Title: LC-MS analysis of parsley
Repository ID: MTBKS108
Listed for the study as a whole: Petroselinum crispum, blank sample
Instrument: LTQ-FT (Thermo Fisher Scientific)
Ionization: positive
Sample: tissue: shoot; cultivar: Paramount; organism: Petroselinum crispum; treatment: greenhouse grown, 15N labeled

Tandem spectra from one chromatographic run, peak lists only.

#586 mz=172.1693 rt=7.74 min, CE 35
strong (>30%): 154.0464
medium (5-30%): 155.0640 89.0240 125.9371 90.0644
weak (<5%): 120.9041 143.8889 115.9189 85.9339

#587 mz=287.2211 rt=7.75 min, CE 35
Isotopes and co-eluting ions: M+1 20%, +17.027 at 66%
strong (>30%): 268.2932 269.2864 202.8704 225.0163
medium (5-30%): 245.7729 175.0607 124.9969 215.0429 222.9285 241.0752 271.7965 270.0468 212.8072 160.9611

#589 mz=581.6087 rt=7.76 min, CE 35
strong (>30%): 564.0652 521.5443 540.8216
medium (5-30%): 562.8189 311.2259 413.4381 523.2429 483.9388 503.9144 544.4298 385.8630 221.2261
weak (<5%): 489.0770 299.1115

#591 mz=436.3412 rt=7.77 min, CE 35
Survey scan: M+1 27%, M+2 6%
strong (>30%): 390.8947
weak (<5%): 148.9751

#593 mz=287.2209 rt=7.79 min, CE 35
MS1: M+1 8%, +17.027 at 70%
strong (>30%): 269.2245 268.2708 203.0876 241.1180 245.9810
medium (5-30%): 224.9097 175.0651 245.3066 223.0632 227.1009 259.2348 163.1682 124.8289 186.9077

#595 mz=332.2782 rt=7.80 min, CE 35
strong (>30%): 290.8345 314.3019 315.0660 286.1460 287.1364
medium (5-30%): 255.2420 256.0492 254.0017 273.1228 269.3032 251.1626 300.2443 234.2614 183.0272

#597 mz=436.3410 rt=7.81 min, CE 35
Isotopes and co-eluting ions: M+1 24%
strong (>30%): 391.0739
medium (5-30%): 390.4332
weak (<5%): 149.0267 278.9041 408.6930

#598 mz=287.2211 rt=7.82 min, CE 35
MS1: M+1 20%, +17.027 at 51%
strong (>30%): 268.3371 269.1413 203.1005
medium (5-30%): 258.9636 224.9967 245.8952 270.2160 198.8283 188.8890 187.0166 124.9340 162.9435 222.9304 226.9622

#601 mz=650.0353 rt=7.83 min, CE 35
strong (>30%): 575.6840 611.4268 633.0699 368.1312 551.9745 634.7972 309.0723 548.1047
medium (5-30%): 384.3169

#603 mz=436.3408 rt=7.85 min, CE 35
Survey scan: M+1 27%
strong (>30%): 391.1257
medium (5-30%): 390.4410
weak (<5%): 148.9012 278.9560 427.2600

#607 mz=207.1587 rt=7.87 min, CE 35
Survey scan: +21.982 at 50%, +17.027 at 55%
strong (>30%): 151.0269 133.0172
medium (5-30%): 145.0311 189.0689 88.9466 179.0009
weak (<5%): 160.9709 165.0729 177.1240 147.0696 149.0089 162.9963 165.8805 176.1950

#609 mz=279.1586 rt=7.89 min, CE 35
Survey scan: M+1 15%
strong (>30%): 204.8734 148.9860
medium (5-30%): 261.1123 201.1330 232.9658
weak (<5%): 238.1310 220.1328 166.9374 177.1818 251.1727 219.1578 257.1764 104.8593

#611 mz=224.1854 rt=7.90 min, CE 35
strong (>30%): 182.9286 207.0256
medium (5-30%): 208.0283 178.0055 206.0812
weak (<5%): 196.0807 165.0416 163.8827

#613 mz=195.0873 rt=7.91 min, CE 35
strong (>30%): 137.9579
medium (5-30%): 177.0755 133.0809 89.0056 151.1989
weak (<5%): 167.0762

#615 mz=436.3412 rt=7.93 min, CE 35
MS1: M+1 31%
strong (>30%): 392.2504 391.4747
medium (5-30%): 419.2839
weak (<5%): 148.8865 149.9071 260.9033 389.4363 147.1537

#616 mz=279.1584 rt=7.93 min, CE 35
strong (>30%): 204.9176 148.8965 261.0071
medium (5-30%): 204.2562 237.9813 237.2040 166.9033 233.0984
weak (<5%): 203.2344 251.0722 243.2599 234.2184 200.9698 153.0351

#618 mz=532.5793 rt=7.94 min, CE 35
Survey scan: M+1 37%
strong (>30%): 486.0623 515.4918 514.7961 403.3946 496.9892 391.4496 513.9818 516.2423 309.2772
medium (5-30%): 434.1599 162.9239 296.0835 505.7841 357.2111

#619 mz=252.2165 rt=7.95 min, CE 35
strong (>30%): 207.0996
medium (5-30%): 234.0000 210.9512 151.0576
weak (<5%): 238.1348 243.2401 235.0466 171.9228 209.8661 225.1518

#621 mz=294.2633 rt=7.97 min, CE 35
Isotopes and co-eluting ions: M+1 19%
strong (>30%): 249.0301
weak (<5%): 276.2347 172.9890

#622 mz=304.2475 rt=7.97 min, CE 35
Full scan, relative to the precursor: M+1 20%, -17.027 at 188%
strong (>30%): 286.8903 262.9623 286.2256
medium (5-30%): 280.7640 259.3109 263.8163 198.9402 276.2649 240.8133
weak (<5%): 261.1539 248.9326 113.0394 250.1843 137.0876

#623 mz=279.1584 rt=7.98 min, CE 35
strong (>30%): 204.7989
medium (5-30%): 261.1323 148.9262 237.1113 166.7980 232.9735
weak (<5%): 190.9426 251.1310 238.0069 136.9788 177.0206 95.0785 101.0705

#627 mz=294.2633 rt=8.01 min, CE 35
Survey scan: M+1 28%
strong (>30%): 249.0103
weak (<5%): 252.8770 172.9859 276.0479

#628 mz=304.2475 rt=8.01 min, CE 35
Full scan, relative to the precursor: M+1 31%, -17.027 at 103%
strong (>30%): 286.8699 262.8047
medium (5-30%): 285.9874 263.8802 258.8358 280.6876 245.1265 241.0316
weak (<5%): 282.9928 172.1725 294.7690 177.0523 110.9049 276.1261

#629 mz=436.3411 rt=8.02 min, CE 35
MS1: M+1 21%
strong (>30%): 392.1042 391.3194
medium (5-30%): 419.2936
weak (<5%): 259.9818 396.1701 269.0179 337.0931 148.9637

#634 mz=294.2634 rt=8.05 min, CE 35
strong (>30%): 249.0239
weak (<5%): 252.8624 276.0706

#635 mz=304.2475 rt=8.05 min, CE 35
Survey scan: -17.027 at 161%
strong (>30%): 262.8310 287.1406 241.0596
medium (5-30%): 257.9238 263.8885 199.1304 259.2199 218.9420 280.7299 269.1105 275.1760 220.2091 207.2003 248.2455

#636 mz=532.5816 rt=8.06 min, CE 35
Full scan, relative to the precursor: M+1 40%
strong (>30%): 282.3439
medium (5-30%): 281.7101 515.2925 468.3756 263.9968 455.0269 396.9368 416.3883
weak (<5%): 490.9146 504.2341 485.8663 511.8146 498.7016 392.6754

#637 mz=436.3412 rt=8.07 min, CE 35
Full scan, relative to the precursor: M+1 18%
strong (>30%): 391.9924
medium (5-30%): 390.8309 396.0723 419.0490
weak (<5%): 394.0837

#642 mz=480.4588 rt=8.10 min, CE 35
strong (>30%): 463.0965 462.1717
medium (5-30%): 436.3669 421.0978 419.2281 380.1364 433.9997 445.5476 439.1933 383.0919 336.3546 458.9681 271.1019 452.0636

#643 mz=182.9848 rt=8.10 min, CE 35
strong (>30%): 141.9005
medium (5-30%): 165.0532
weak (<5%): 123.0285 105.0192

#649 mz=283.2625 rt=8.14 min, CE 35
strong (>30%): 265.1649 133.0191 177.1061 88.9384
medium (5-30%): 239.2070 135.0775 95.0446 240.9717 195.2267 267.2179 121.0323 241.8538 165.0990 255.0079

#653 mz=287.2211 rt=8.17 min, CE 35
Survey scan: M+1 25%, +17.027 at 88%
strong (>30%): 268.3271 269.2939 203.1313 174.9214 223.0806
medium (5-30%): 224.9796 259.1792 163.0091 124.9749 187.0363 149.0807 228.8545 111.0465 199.2255

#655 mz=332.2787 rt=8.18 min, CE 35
strong (>30%): 290.8473 287.1946 286.3043
medium (5-30%): 315.1984 215.9500 330.3276 236.1616 316.0694 149.0978 139.0508 105.9393 304.2528 269.8740 262.9261

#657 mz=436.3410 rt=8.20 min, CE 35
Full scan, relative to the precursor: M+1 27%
strong (>30%): 391.0664
medium (5-30%): 390.4159
weak (<5%): 148.8965

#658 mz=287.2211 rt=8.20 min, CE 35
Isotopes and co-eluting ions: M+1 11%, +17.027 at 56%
strong (>30%): 268.3226 269.1597 203.0793 225.0511
medium (5-30%): 259.0760 245.8421 187.0707 223.0205 240.9924 211.0876 110.9753 202.2479 199.1439 213.0998

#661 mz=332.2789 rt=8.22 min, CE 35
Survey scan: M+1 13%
strong (>30%): 314.0580 314.8665 255.1237 287.1573
medium (5-30%): 291.0478 304.0528 269.0456 272.8340 196.9811 288.9615 106.1320 238.9970 305.2076 316.3608

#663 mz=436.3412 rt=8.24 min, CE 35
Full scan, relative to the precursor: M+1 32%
strong (>30%): 391.0032
weak (<5%): 148.9835 278.8129

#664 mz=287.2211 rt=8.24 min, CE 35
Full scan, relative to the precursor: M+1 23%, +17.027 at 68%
strong (>30%): 269.2445 202.9379 268.3116 224.8815
medium (5-30%): 174.8679 259.1381 251.1206 278.9820 241.1057 270.1934 163.1274 255.1442 214.9670 229.1424

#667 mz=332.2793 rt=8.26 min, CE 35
strong (>30%): 314.0900 290.9825 290.2718 315.1172
medium (5-30%): 285.7947 250.9383 312.2231 276.0101 271.8133 307.9111 253.0931 235.1032 296.2714 274.8417

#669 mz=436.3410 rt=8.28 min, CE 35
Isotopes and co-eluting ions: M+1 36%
strong (>30%): 391.1171
weak (<5%): 148.8727

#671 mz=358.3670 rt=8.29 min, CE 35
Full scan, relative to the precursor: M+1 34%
strong (>30%): 340.3954
medium (5-30%): 341.2630 106.0070
weak (<5%): 286.2567

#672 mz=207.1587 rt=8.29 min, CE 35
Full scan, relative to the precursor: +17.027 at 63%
strong (>30%): 151.0951 133.0267
medium (5-30%): 189.0672 145.0448 88.9495 165.9767
weak (<5%): 106.9763 161.0710 178.9791 147.1093 177.0635 165.1557 122.9193 119.1444

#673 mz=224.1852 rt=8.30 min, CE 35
strong (>30%): 182.7980 207.0381
medium (5-30%): 207.9716 177.9799 205.9090 200.7608
weak (<5%): 196.1535 203.9620

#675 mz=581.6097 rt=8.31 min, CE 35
strong (>30%): 563.9953
medium (5-30%): 371.2372 314.3182 553.5898 269.2750 558.6179 535.7967 521.0914 562.6979 436.4353 495.4912 324.7130 425.0074 448.7929

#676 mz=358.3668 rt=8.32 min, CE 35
strong (>30%): 340.3320
medium (5-30%): 341.3802 312.3196
weak (<5%): 106.0154 296.3660

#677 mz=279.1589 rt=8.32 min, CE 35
strong (>30%): 204.8553
medium (5-30%): 148.9553 261.0708 238.0140 233.1136 237.1107
weak (<5%): 250.8650 243.2764 221.2101 235.1419 177.2145

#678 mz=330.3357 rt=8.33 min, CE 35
strong (>30%): 286.3300 106.0674 289.0597 253.0349 102.0268
medium (5-30%): 267.1390 268.1609 252.2399 254.0121 284.2620 287.1417 271.0824 260.2459 254.9147

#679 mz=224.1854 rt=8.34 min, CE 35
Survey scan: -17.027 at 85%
strong (>30%): 182.8653 207.0551
medium (5-30%): 208.0730 205.9760 200.8409 178.0893
weak (<5%): 210.1676 165.0068

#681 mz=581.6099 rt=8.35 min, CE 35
strong (>30%): 564.0031 296.3069
medium (5-30%): 562.8752 536.2973 328.9376 177.2025 532.3871 560.8824 565.2304 314.0463 482.9186 455.4748 539.2770 419.2963

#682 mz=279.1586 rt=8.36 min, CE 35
strong (>30%): 204.8549
medium (5-30%): 148.9577 261.1528 237.9835 251.1463 167.0588 233.0559 219.1192
weak (<5%): 219.8592 221.0303 207.0083 237.2381 235.0144 243.2309

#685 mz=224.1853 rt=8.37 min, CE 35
strong (>30%): 182.8580 207.0436
medium (5-30%): 208.0066 178.0349 206.1005 200.8304

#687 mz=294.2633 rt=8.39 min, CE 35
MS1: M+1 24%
strong (>30%): 249.0198
weak (<5%): 276.2900

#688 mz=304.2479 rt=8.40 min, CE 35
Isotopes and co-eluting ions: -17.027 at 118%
strong (>30%): 286.7330 262.8016 280.7950
medium (5-30%): 263.8753 258.0379 199.0493 285.9181 259.2371 274.2436 241.1448 260.0287 246.1573
weak (<5%): 290.2081 244.9283

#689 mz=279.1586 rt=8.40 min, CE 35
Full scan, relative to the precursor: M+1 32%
strong (>30%): 149.0070 261.1026 167.0728 251.1505
medium (5-30%): 237.7594 232.8092 221.0911 121.1586 201.0397 223.1299 86.9091 95.0880 203.0417 234.8748

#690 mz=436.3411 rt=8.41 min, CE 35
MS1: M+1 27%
strong (>30%): 392.0824
medium (5-30%): 391.0541 419.4425
weak (<5%): 278.8383 148.9618 260.8680 156.9161 149.8715 356.8875 309.1566

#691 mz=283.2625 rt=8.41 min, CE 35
strong (>30%): 265.1970 177.0654 133.0295 247.2157 88.9529
medium (5-30%): 94.9218 195.1817 135.1041 185.1568 149.1631 213.0721 227.0903 109.1427 123.0319

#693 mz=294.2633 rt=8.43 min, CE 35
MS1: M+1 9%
strong (>30%): 249.0794
weak (<5%): 276.0143

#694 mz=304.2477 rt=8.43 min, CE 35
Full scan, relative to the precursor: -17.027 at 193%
strong (>30%): 262.7963 286.8216
medium (5-30%): 285.9249 280.7516 263.7714 259.0174
weak (<5%): 261.1597 241.1161 199.1020 283.0486 259.9443 202.0664 226.7768 218.8963

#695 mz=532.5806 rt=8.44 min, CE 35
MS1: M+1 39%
strong (>30%): 282.2955
medium (5-30%): 515.1635 243.0786
weak (<5%): 490.6904 434.8399 206.8111 472.4175 234.8954

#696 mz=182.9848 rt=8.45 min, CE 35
strong (>30%): 141.8665
weak (<5%): 165.0481 123.0401 104.9944

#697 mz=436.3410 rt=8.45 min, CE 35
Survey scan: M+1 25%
strong (>30%): 392.1288 391.4641
weak (<5%): 395.8238 356.8849 275.3269 419.4154 148.9583 260.9780 154.9701 186.9879

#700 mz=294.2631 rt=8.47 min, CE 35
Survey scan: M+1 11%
strong (>30%): 249.0370
medium (5-30%): 252.8963
weak (<5%): 275.9045

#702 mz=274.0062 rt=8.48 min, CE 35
strong (>30%): 232.9492 256.1635 203.1186 232.1984 230.9849 255.1675
medium (5-30%): 229.2138 257.1039 206.0165 163.1394 230.0103 214.8731 190.0990 245.9112

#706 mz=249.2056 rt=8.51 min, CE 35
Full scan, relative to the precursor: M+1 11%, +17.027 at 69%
strong (>30%): 173.0278
medium (5-30%): 114.8530 231.0323 174.8066 116.9612 100.8968
weak (<5%): 203.0654 193.1094

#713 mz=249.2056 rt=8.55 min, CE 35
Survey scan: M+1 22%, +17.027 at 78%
strong (>30%): 172.9075
medium (5-30%): 114.9949 230.9700 116.9423 174.9764 202.9901
weak (<5%): 100.9465 220.9802 158.9259 231.9708

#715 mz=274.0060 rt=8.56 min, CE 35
strong (>30%): 256.0481 233.0117 163.0626 177.1790 238.9897 227.7978 256.9498 255.2347 148.9814 246.1262 114.0734
medium (5-30%): 95.0223 218.2595 173.9927

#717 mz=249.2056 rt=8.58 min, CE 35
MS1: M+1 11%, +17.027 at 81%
strong (>30%): 173.0135 114.8519
medium (5-30%): 116.9724 231.0544 174.9849 203.0039 101.0266
weak (<5%): 122.9812

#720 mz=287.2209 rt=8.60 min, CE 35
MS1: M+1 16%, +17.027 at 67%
strong (>30%): 203.1064 269.2958 225.0346
medium (5-30%): 174.9241 270.3041 245.2079 199.0565 241.0654 183.1075 201.0629 212.8961 201.9272 245.9734 173.1461

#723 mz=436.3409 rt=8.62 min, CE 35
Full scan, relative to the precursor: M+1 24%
strong (>30%): 391.1712
medium (5-30%): 148.8903
weak (<5%): 279.0394 418.2309

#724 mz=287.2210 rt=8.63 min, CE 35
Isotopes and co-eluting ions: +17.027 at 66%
strong (>30%): 269.2775 268.3253 203.1219 224.9895 174.9510
medium (5-30%): 241.2650 231.2147 242.0195 259.1180 223.1348 161.0512 163.1044 210.9883 270.1680

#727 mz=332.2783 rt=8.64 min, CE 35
strong (>30%): 290.9034 287.1483 269.2299 309.0195 181.1264
medium (5-30%): 253.9909 228.9991 278.8207 258.0769 106.0036 185.0739 273.8045 272.7988 324.9915

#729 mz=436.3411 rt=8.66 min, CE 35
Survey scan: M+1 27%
strong (>30%): 391.1168
medium (5-30%): 390.4706

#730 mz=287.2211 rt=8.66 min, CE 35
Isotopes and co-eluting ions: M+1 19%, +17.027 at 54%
strong (>30%): 203.0107 269.2518 174.9268
medium (5-30%): 259.1625 225.0739 223.0354 241.2601 198.9746 215.2033 242.1810 152.9839 125.0196 229.0354 186.9994

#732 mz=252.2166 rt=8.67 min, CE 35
strong (>30%): 207.0669
medium (5-30%): 234.0059 151.0980 210.9552
weak (<5%): 224.0628 234.9894 228.9571 231.8803

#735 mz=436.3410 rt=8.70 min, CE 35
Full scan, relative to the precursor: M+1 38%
strong (>30%): 391.0454
medium (5-30%): 390.3293
weak (<5%): 148.9384

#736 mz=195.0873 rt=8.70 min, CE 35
strong (>30%): 138.0006
medium (5-30%): 133.0496 88.9972 176.9832
weak (<5%): 151.0257 166.8930 162.9788

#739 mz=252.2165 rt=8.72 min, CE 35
strong (>30%): 207.1314
medium (5-30%): 234.0429 210.8598 151.0082 235.1078
weak (<5%): 118.0717 195.9167 238.1164 224.0428 229.0549 90.0134

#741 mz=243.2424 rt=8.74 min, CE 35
strong (>30%): 198.2550 225.1719
medium (5-30%): 201.0303 201.8460 215.2309 225.9970 207.0413 173.1497 168.9696
weak (<5%): 199.2104 172.1931 141.8852 227.7905 226.8724

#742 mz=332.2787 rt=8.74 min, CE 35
strong (>30%): 314.2440 286.0345
medium (5-30%): 273.2466 287.1081 291.1779 315.1865 160.9880 301.6952 244.9330 140.9044 295.7365
weak (<5%): 176.1073 269.0734 265.2966

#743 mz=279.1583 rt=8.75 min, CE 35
strong (>30%): 205.0155 148.9993
medium (5-30%): 261.1761 233.1306 250.8936 167.1117
weak (<5%): 208.9012 201.0581 197.0690 221.1682 223.2314 237.2675 235.0825 237.8971

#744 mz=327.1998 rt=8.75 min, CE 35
strong (>30%): 250.9658 133.0101 309.0753 298.3146
medium (5-30%): 270.1807 215.0248 238.8902 177.0900 285.7031 233.0471 268.0581 265.1987 220.8518 271.1698

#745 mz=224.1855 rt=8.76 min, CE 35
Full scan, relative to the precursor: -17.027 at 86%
strong (>30%): 182.8786 207.1278
medium (5-30%): 208.0915 206.0536 178.0444 200.8683
weak (<5%): 164.9766 210.0085 179.0931 176.8521 204.0145 179.8782

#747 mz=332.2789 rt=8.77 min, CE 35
strong (>30%): 314.3266 290.9131 256.0861 254.0152
medium (5-30%): 287.2908 285.8489 188.1549 288.9444 297.0270 255.0630 269.1257 270.8314 305.1864 291.8673

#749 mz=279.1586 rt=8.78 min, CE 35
strong (>30%): 204.9205 149.0343
medium (5-30%): 261.1768 166.9722 233.0845 237.9507 243.2448
weak (<5%): 237.1326 222.9697 95.0062 123.1014 252.2790 235.1714 221.1902

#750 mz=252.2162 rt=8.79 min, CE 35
strong (>30%): 207.1244
medium (5-30%): 233.9135 151.0008 235.1020
weak (<5%): 133.0702 224.2143 178.1121 205.8920 238.1625 228.9770 140.1247 171.8490

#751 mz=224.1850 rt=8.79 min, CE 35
strong (>30%): 182.9524 207.0925
medium (5-30%): 208.0671 206.1796 177.9627 196.0953
weak (<5%): 200.8997 180.1746 164.8460 210.0191

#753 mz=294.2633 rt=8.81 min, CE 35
strong (>30%): 249.0577
weak (<5%): 276.0064 173.0260

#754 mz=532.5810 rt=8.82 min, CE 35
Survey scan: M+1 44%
strong (>30%): 282.3548
medium (5-30%): 420.1199 514.9596 160.9362 504.0988 473.1317 487.1577 513.8767
weak (<5%): 457.1682 293.3438 427.9731 486.1866 371.8626 456.4169

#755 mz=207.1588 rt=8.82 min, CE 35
strong (>30%): 151.0651 133.0361 145.0796
medium (5-30%): 189.0572 88.9878 131.1237
weak (<5%): 178.9255 177.0173 165.1135 147.1318 176.0893 119.1075 165.8882 123.0952

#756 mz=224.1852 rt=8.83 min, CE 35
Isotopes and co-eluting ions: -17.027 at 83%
strong (>30%): 182.9598 207.1667
medium (5-30%): 208.0196
weak (<5%): 200.7901 210.1187 168.0641 204.1329

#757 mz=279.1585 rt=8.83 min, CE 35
strong (>30%): 205.0065 261.0962
medium (5-30%): 148.9000 237.1263 261.8893 232.9510 219.1902 166.8116
weak (<5%): 183.0919 201.1776 203.2444 237.9674 221.2017 235.1512
